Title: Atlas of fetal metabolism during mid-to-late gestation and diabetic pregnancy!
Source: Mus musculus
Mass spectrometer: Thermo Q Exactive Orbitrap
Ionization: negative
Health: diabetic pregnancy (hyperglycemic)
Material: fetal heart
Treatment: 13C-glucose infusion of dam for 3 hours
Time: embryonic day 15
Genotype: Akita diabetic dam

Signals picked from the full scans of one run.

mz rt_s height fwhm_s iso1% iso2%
200.965 630 2.1e5 17 - -
186.964 630 1.7e5 27 - -
110.969 630 1.4e5 17 - -
270.939 630 9.9e4 20 - -
182.955 630 8.1e4 142 - -
209.975 630 7.8e4 20 - -
287.953 630 6.7e4 20 - -
169.984 630 6.0e4 20 - -
88.977 630 5.9e4 20 - -
366.926 630 5.7e4 20 - -
246.062 630 5.0e4 17 - -
244.952 630 4.9e4 20 - -
150.961 630 4.2e4 20 - -
88.984 630 4.2e4 20 - -
300.076 630 3.9e4 20 - -
554.122 630 3.6e4 13 - -
304.553 630 3.5e4 13 - -
720.108 630 3.3e4 17 69 -
289.949 630 3.2e4 20 - -
256.970 630 3.2e4 17 - -
348.916 630 2.8e4 20 - -
769.051 630 2.5e4 23 - -
269.943 630 2.5e4 17 - -
671.118 630 2.5e4 13 61 -
184.937 630 2.4e4 47 - -
701.087 630 2.3e4 13 - -
693.102 630 2.3e4 13 - -
204.998 630 1.9e4 27 - -
116.906 630 1.2e4 313 - -
172.097 630 1.1e4 72 - -
261.073 633 1.4e5 20 - -
247.057 633 7.7e4 20 - -
228.921 633 5.5e4 30 - -
184.967 633 5.2e4 37 - -
290.946 633 2.0e4 13 - -
203.055 633 1.7e4 34 - -
78.791 633 1.7e4 20 - -
224.911 633 1.6e4 17 - -
229.046 633 1.4e4 16 - -
245.006 633 1.3e4 16 - -
141.091 633 1.1e4 34 - -
208.937 637 1.3e5 20 - -
773.197 637 9.8e4 23 34 16
182.897 637 4.7e4 16 - -
386.095 637 3.1e4 20 - -
128.071 637 1.8e4 44 - -
184.894 637 1.5e4 30 - -
795.178 637 1.3e4 13 - -
308.048 640 1.5e5 23 - -
252.915 640 1.3e5 17 - -
348.902 640 8.7e4 17 - -
232.883 640 8.6e4 17 - -
275.017 640 8.4e4 20 - -
254.904 640 7.7e4 17 - -
272.914 640 7.0e4 17 - -
238.891 640 7.0e4 17 - -
196.931 640 6.7e4 13 - -
336.858 640 6.4e4 13 - -
218.904 640 6.3e4 13 - -
282.953 640 5.1e4 13 - -
314.877 640 5.0e4 13 - -
97.958 640 4.6e4 17 - -
168.963 640 4.0e4 20 - -
96.933 640 3.7e4 17 - -
254.866 640 3.4e4 17 - -
134.915 640 3.2e4 24 - -
232.874 640 3.2e4 13 - -
314.896 640 3.1e4 23 - -
96.984 640 2.7e4 78 - -
260.873 640 2.3e4 13 - -
180.942 640 2.2e4 17 - -
296.921 640 2.2e4 20 - -
218.944 640 2.2e4 20 - -
395.087 640 2.2e4 17 - -
249.145 640 2.1e4 17 - -
180.980 640 2.1e4 27 - -
120.937 640 1.7e4 20 - -
603.955 640 1.6e4 13 - -
339.027 640 1.5e4 13 - -
114.018 640 9.5e3 208 - -
216.918 643 1.7e5 20 - -
158.933 643 1.2e5 24 - -
152.916 643 8.1e4 23 - -
336.868 643 5.5e4 17 - -
288.987 643 5.0e4 13 - -
96.948 643 5.0e4 17 - -
192.909 643 4.8e4 24 - -
136.951 643 3.0e4 20 - -
272.922 643 2.9e4 17 - -
136.939 643 2.7e4 20 - -
271.925 643 2.5e4 13 - -
330.030 643 2.4e4 24 - -
174.908 643 2.2e4 24 - -
176.932 643 2.2e4 17 - -
625.185 643 1.8e4 20 - -
186.954 643 1.7e4 13 - -
286.004 643 1.6e4 17 - -
352.842 643 1.5e4 13 - -
294.896 643 1.4e4 17 - -
310.044 643 1.4e4 13 - -
428.007 643 1.4e4 13 - -
367.235 643 1.3e4 17 - -
307.985 643 1.3e4 17 - -
442.017 647 8.0e4 24 - -
238.901 647 6.4e4 24 - -
504.928 647 4.5e4 27 36 24
251.961 647 3.8e4 27 - -
224.906 647 3.4e4 24 - -
402.994 647 2.9e4 24 - -
254.991 647 2.6e4 17 - -
260.883 647 2.3e4 20 - -
282.029 647 2.2e4 17 - -
336.878 647 2.1e4 27 - -
429.235 647 1.8e4 20 - -
182.982 647 1.6e4 90 - -
312.893 647 1.5e4 28 - -
236.911 647 1.3e4 20 - -
624.893 647 1.2e4 14 - -
111.008 650 1.4e5 24 16 -
306.047 650 6.7e4 20 - -
504.943 650 4.1e4 24 - -
294.993 650 3.5e4 21 - -
191.047 650 3.0e4 17 - -
372.971 650 2.4e4 17 - -
254.875 650 2.4e4 73 - -
355.235 650 2.2e4 24 - -
224.019 650 1.2e4 17 - -
85.003 650 9.0e3 63 - -
189.040 653 1.1e5 21 - -
209.009 653 9.3e4 17 - -
417.235 653 8.7e4 28 17 -
183.031 653 3.0e4 42 - -
155.009 653 2.6e4 21 - -
182.509 653 1.9e4 14 - -
230.999 653 1.2e4 17 - -
310.978 653 1.1e4 31 - -
369.036 653 1.1e4 14 - -
366.026 657 2.0e5 21 14 -
604.069 657 9.4e4 17 26 -
136.014 657 8.2e4 21 - -
388.008 657 4.5e4 17 - -
262.057 657 3.2e4 21 - -
336.057 657 2.3e4 24 - -
213.001 657 2.3e4 46 - -
189.124 657 1.9e4 21 - -
354.061 657 1.7e4 14 - -
372.046 657 1.4e4 14 - -
527.971 657 1.3e4 60 - -
234.983 657 1.2e4 31 - -
175.024 660 2.3e5 17 7 -
216.928 660 7.9e4 91 - -
252.924 660 5.2e4 39 - -
205.034 660 2.6e4 21 - -
230.963 660 2.2e4 38 - -
234.913 660 2.1e4 31 - -
134.924 660 2.0e4 74 - -
626.051 660 1.4e4 14 - -
330.901 660 1.3e4 35 - -
175.946 660 9.2e3 39 - -
131.081 664 1.1e5 25 - -
341.998 664 2.8e4 35 - -
139.006 664 2.4e4 240 - -
198.917 664 2.1e4 101 - -
251.041 664 1.8e4 28 - -
336.887 664 1.2e4 46 - -
458.948 664 1.1e4 18 - -
183.003 668 8.6e4 18 - -
139.014 668 8.1e4 18 - -
360.970 668 4.9e4 39 - -
238.910 668 3.4e4 67 - -
154.964 668 2.7e4 21 - -
167.943 668 2.0e4 70 - -
168.990 668 1.7e4 39 - -
276.895 668 1.4e4 77 - -
161.092 668 1.3e4 18 - -
263.041 668 1.1e4 45 - -
161.926 668 8.9e3 46 - -
481.977 671 6.5e4 28 - -
304.078 671 5.3e4 18 - -
196.928 671 4.4e4 74 - -
260.892 671 3.3e4 67 - -
214.939 671 2.0e4 74 - -
411.089 671 1.8e4 84 - -
345.008 671 1.6e4 35 - -
251.469 671 1.3e4 18 - -
330.039 671 1.3e4 70 - -
274.906 671 1.2e4 64 - -
145.013 671 9.6e3 67 - -
174.917 675 3.0e4 77 - -
240.890 675 2.4e4 70 - -
279.980 675 1.7e4 18 - -
258.903 675 1.5e4 53 - -
382.952 675 1.1e4 36 - -
234.932 675 1.0e4 60 - -
503.960 675 9.7e3 18 - -
187.119 675 9.4e3 18 - -
158.943 678 1.3e5 81 - -
117.018 678 1.0e5 28 - -
192.919 678 8.2e4 74 - -
286.013 678 4.7e4 81 - -
136.948 678 3.2e4 77 - -
368.999 678 2.1e4 32 - -
220.899 678 1.7e4 67 - -
279.073 678 1.6e4 18 - -
201.076 678 9.0e3 91 - -
80.010 678 9.0e3 91 - -
422.087 682 7.9e4 18 - -
159.113 682 4.7e4 25 - -
264.908 682 3.3e4 64 - -
161.008 682 2.7e4 18 - -
230.904 682 1.4e4 64 - -
300.885 682 1.0e4 53 - -
199.106 682 1.0e4 14 - -
290.018 682 9.4e3 42 - -
209.090 682 9.3e3 60 - -
464.097 685 5.1e4 18 26 -
307.995 685 2.4e4 70 - -
208.893 685 1.3e4 50 - -
266.038 685 1.3e4 60 - -
156.950 685 1.3e4 53 - -
428.016 685 1.2e4 74 - -
231.915 685 1.1e4 57 - -
310.902 685 1.0e4 57 - -
210.080 685 9.9e3 42 - -
224.915 689 8.6e4 71 - -
258.891 689 4.2e4 70 - -
236.921 689 2.6e4 67 - -
198.015 689 2.3e4 18 - -
280.873 689 2.3e4 67 - -
162.959 689 1.8e4 57 - -
153.066 689 1.4e4 18 - -
280.882 689 1.2e4 50 - -
126.030 689 1.1e4 14 - -
242.914 689 1.0e4 43 - -
118.903 689 1.0e4 289 - -
282.906 689 9.7e3 46 - -
322.862 689 9.1e3 29 - -
226.895 689 9.1e3 46 - -
176.941 692 3.6e4 77 - -
386.033 692 2.5e4 25 - -
262.908 692 2.4e4 64 - -
116.982 692 1.6e4 29 - -
294.868 692 1.4e4 64 - -
188.954 692 1.2e4 49 - -
185.027 692 1.1e4 29 - -
346.845 692 1.1e4 39 - -
184.893 692 9.2e3 39 - -
210.917 692 8.9e3 50 - -
182.938 696 6.9e4 32 - -
159.893 696 2.5e4 29 - -
184.933 696 2.5e4 131 - -
156.894 696 2.2e4 29 - -
312.849 696 1.7e4 18 - -
315.848 696 1.7e4 22 - -
314.848 696 1.5e4 39 - -
347.987 696 1.4e4 60 - -
141.965 696 9.6e3 49 - -
579.026 699 2.0e5 18 22 8
240.870 699 1.5e5 29 - -
237.871 699 1.1e5 22 - -
238.870 699 1.1e5 29 - -
234.872 699 9.0e4 29 - -
182.956 699 7.6e4 114 - -
242.872 699 6.4e4 29 - -
239.871 699 6.4e4 25 - -
236.870 699 5.9e4 29 - -
601.009 699 4.1e4 18 - -
235.953 699 3.9e4 67 - -
162.892 699 3.5e4 29 - -
160.892 699 2.8e4 29 - -
218.030 699 2.5e4 18 - -
318.848 699 2.3e4 29 - -
316.848 699 2.1e4 29 - -
328.879 699 1.9e4 57 - -
197.008 699 1.8e4 18 - -
164.894 699 1.6e4 25 - -
161.893 699 1.5e4 25 - -
622.991 699 1.5e4 14 - -
310.878 699 1.5e4 53 - -
240.022 699 1.4e4 67 - -
158.892 699 1.3e4 25 - -
336.868 699 1.2e4 50 - -
332.896 699 9.4e3 29 - -
182.979 703 3.2e4 31 - -
182.946 703 2.0e4 49 - -
306.897 703 1.9e4 60 - -
312.903 703 1.2e4 57 - -
430.873 703 1.2e4 50 - -
288.886 703 1.0e4 50 - -
354.878 703 9.7e3 49 - -
352.896 703 9.7e3 60 - -
214.933 703 9.3e3 28 - -
174.961 703 9.1e3 66 - -
233.030 706 1.6e4 14 - -
77.013 706 1.2e4 195 - -
377.142 706 1.2e4 94 - -
163.998 706 1.1e4 18 - -
316.044 706 1.1e4 53 - -
377.982 706 9.8e3 46 - -
182.935 710 7.2e4 77 - -
156.004 710 3.9e4 21 - -
306.167 710 3.8e4 25 - -
543.950 710 1.2e4 21 - -
360.869 710 1.1e4 39 - -
201.087 710 1.1e4 18 - -
288.895 710 9.6e3 43 - -
313.931 710 9.1e3 53 - -
345.127 714 7.0e4 24 13 -
521.983 714 5.4e4 38 - -
485.198 714 2.5e4 24 - -
244.166 714 2.4e4 24 - -
421.122 714 2.3e4 21 - -
367.109 714 2.0e4 21 - -
443.105 714 1.4e4 21 - -
232.924 717 6.5e4 223 - -
173.957 717 6.2e4 237 - -
174.954 717 3.9e4 255 - -
233.924 717 1.1e4 206 - -
253.086 717 1.0e4 101 - -
170.942 721 2.4e4 17 - -
184.989 721 2.4e4 153 - -
381.203 721 2.1e4 299 - -
237.091 721 1.7e4 373 - -
170.081 721 1.5e4 370 - -
171.019 721 1.2e4 279 - -
221.154 721 1.2e4 17 - -
185.118 721 1.0e4 296 - -
393.003 721 9.8e3 27 - -
277.184 721 9.1e3 63 - -
285.038 724 1.1e5 30 - -
287.039 724 7.0e4 27 - -
241.086 724 4.8e4 27 - -
351.009 724 4.5e4 30 - -
281.022 724 3.9e4 30 - -
223.087 724 3.9e4 27 - -
413.132 724 3.7e4 20 - -
243.081 724 3.6e4 27 - -
357.027 724 3.4e4 30 - -
433.144 724 3.4e4 17 - -
321.014 724 2.9e4 34 - -
453.125 724 2.7e4 20 - -
170.100 724 2.6e4 41 - -
385.016 724 2.6e4 27 - -
281.031 724 2.4e4 24 - -
267.036 724 2.4e4 27 - -
427.128 724 2.1e4 13 - -
265.045 724 2.1e4 27 - -
353.178 724 2.0e4 17 - -
397.040 724 2.0e4 20 - -
321.059 724 2.0e4 17 - -
235.121 724 1.9e4 289 - -
156.066 724 1.7e4 347 - -
303.013 724 1.6e4 27 - -
455.127 724 1.6e4 13 - -
449.108 724 1.4e4 17 - -
245.054 724 1.4e4 20 - -
301.065 724 1.4e4 20 - -
519.096 724 1.2e4 20 - -
365.016 724 1.1e4 30 - -
157.061 724 9.2e3 83 - -
173.117 724 9.1e3 52 - -
313.186 727 2.2e5 20 11 -
219.066 727 1.6e5 27 9 -
229.080 727 1.0e5 30 - -
203.088 727 8.4e4 27 - -
154.946 727 7.8e4 238 - -
291.055 727 7.0e4 27 - -
269.073 727 6.5e4 20 - -
251.062 727 6.1e4 20 - -
115.919 727 3.4e4 24 - -
347.161 727 3.2e4 20 - -
356.186 727 2.9e4 27 - -
331.183 727 2.9e4 17 - -
118.050 727 2.9e4 121 - -
245.023 727 2.5e4 17 - -
419.150 727 2.5e4 17 - -
145.116 727 2.2e4 17 - -
343.063 727 2.1e4 114 - -
278.920 727 2.1e4 177 - -
476.144 727 2.1e4 23 - -
212.088 727 2.0e4 24 - -
307.029 727 2.0e4 24 - -
243.075 727 1.8e4 17 - -
371.176 727 1.8e4 13 - -
145.078 727 1.6e4 13 - -
351.183 727 1.6e4 17 - -
343.035 727 1.6e4 20 - -
374.134 727 1.5e4 24 - -
345.059 727 1.5e4 24 - -
379.042 727 1.4e4 24 - -
366.983 727 1.4e4 24 - -
199.069 727 1.4e4 20 - -
269.061 727 1.4e4 17 - -
263.080 727 1.3e4 20 - -
301.012 727 1.2e4 23 - -
145.102 727 1.2e4 13 - -
427.007 727 1.2e4 17 - -
467.000 727 1.2e4 17 - -
289.058 727 1.2e4 77 - -
205.086 727 1.1e4 20 - -
